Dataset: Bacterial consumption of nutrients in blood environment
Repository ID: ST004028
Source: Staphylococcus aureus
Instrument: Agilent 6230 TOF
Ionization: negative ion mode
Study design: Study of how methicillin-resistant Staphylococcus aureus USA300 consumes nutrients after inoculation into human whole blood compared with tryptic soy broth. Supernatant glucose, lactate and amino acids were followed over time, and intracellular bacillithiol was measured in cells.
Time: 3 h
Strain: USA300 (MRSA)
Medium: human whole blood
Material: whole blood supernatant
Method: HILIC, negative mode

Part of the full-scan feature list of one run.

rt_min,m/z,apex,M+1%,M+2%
1.31,299.080,5.4e4,-,-
1.31,206.050,4.4e4,-,-
1.31,130.047,4.3e4,-,-
1.31,199.968,4.1e4,-,-
1.32,175.024,1.0e6,8,-
1.32,211.000,3.8e5,-,-
1.32,217.048,7.3e4,-,-
1.32,353.072,5.3e4,20,-
1.32,367.054,4.6e4,-,-
1.32,202.039,4.3e4,-,-
1.32,443.177,3.8e4,31,-
1.34,311.066,1.3e5,19,24
1.34,196.037,9.5e4,-,-
1.34,366.051,7.0e4,-,-
1.34,218.065,5.2e4,-,-
1.36,135.028,6.8e5,7,4
1.36,370.160,2.0e5,23,-
1.36,160.059,1.7e5,-,-
1.36,241.117,1.6e5,16,-
1.36,377.159,1.0e5,-,-
1.36,483.244,8.4e4,-,-
1.36,174.036,8.3e4,-,-
1.36,417.148,7.0e4,-,-
1.36,320.062,6.8e4,-,-
1.36,319.062,5.0e4,-,-
1.36,499.203,4.9e4,31,72
1.36,248.074,4.6e4,-,-
1.36,432.144,4.5e4,-,-
1.37,128.034,2.2e6,7,-
1.37,164.010,2.0e6,-,-
1.37,257.076,6.9e5,13,10
1.37,166.009,6.7e5,-,-
1.37,277.094,5.2e5,17,37
1.37,356.145,2.0e5,-,-
1.37,376.162,1.9e5,-,-
1.37,146.043,1.8e5,-,-
1.37,149.041,1.5e5,-,-
1.37,469.228,1.4e5,25,-
1.37,234.059,1.2e5,15,-
1.37,378.158,8.2e4,-,-
1.37,242.027,6.7e4,-,-
1.37,275.089,6.3e4,23,-
1.37,403.136,6.0e4,41,-
1.37,185.992,5.4e4,-,-
1.37,487.190,4.6e4,30,-
1.39,197.806,1.0e6,-,-
1.39,263.079,9.5e5,14,38
1.39,176.838,1.5e5,-,-
1.39,295.052,1.4e5,-,-
1.39,362.146,1.4e5,-,-
1.39,153.867,1.3e5,12,68
1.39,455.213,1.2e5,-,-
1.39,182.022,1.0e5,-,-
1.39,363.142,7.8e4,-,-
1.39,297.052,6.0e4,19,-
1.39,70.945,4.6e4,-,-
1.39,341.089,3.9e4,-,-
1.39,228.104,3.8e4,-,-
1.41,955.972,1.3e6,21,37
1.41,195.809,7.8e5,-,-
1.41,199.803,5.2e5,2,23
1.41,200.096,2.2e5,-,-
1.41,202.092,1.5e5,-,-
1.41,92.927,7.7e4,-,-
1.41,94.924,5.2e4,-,-
1.41,193.814,5.2e4,-,-
1.42,80.974,9.4e6,1,36
1.42,348.131,1.5e5,-,-
1.42,162.837,6.6e4,-,-
1.42,160.840,6.5e4,-,-
1.42,495.301,5.5e4,35,46
1.47,170.831,3.0e6,-,-
1.47,172.830,2.5e6,-,-
1.47,168.835,1.9e6,-,-
1.47,174.828,1.2e6,-,-
1.47,171.831,1.9e5,-,-
1.47,173.830,1.8e5,-,-
1.51,202.996,1.9e5,8,36
1.51,347.083,1.4e5,-,-
1.51,303.057,5.8e4,-,-
1.51,198.032,4.0e4,-,-
1.51,411.092,3.8e4,-,-
1.52,128.034,1.8e6,7,-
1.52,335.048,7.2e5,16,-
1.52,257.076,6.6e5,13,-
1.52,179.054,4.8e5,-,-
1.52,167.019,4.3e5,-,-
1.52,277.093,3.0e5,-,-
1.52,136.885,2.8e5,-,-
1.52,359.049,1.3e5,16,-
1.52,296.062,1.2e5,-,-
1.52,370.159,9.2e4,-,-
1.52,241.117,8.4e4,-,-
1.52,363.083,7.1e4,-,-
1.52,376.161,6.9e4,-,-
1.52,358.046,5.5e4,-,-
1.52,364.125,4.8e4,-,-
1.52,377.153,4.2e4,-,-
1.52,185.021,4.0e4,-,-
1.52,378.150,4.0e4,-,-
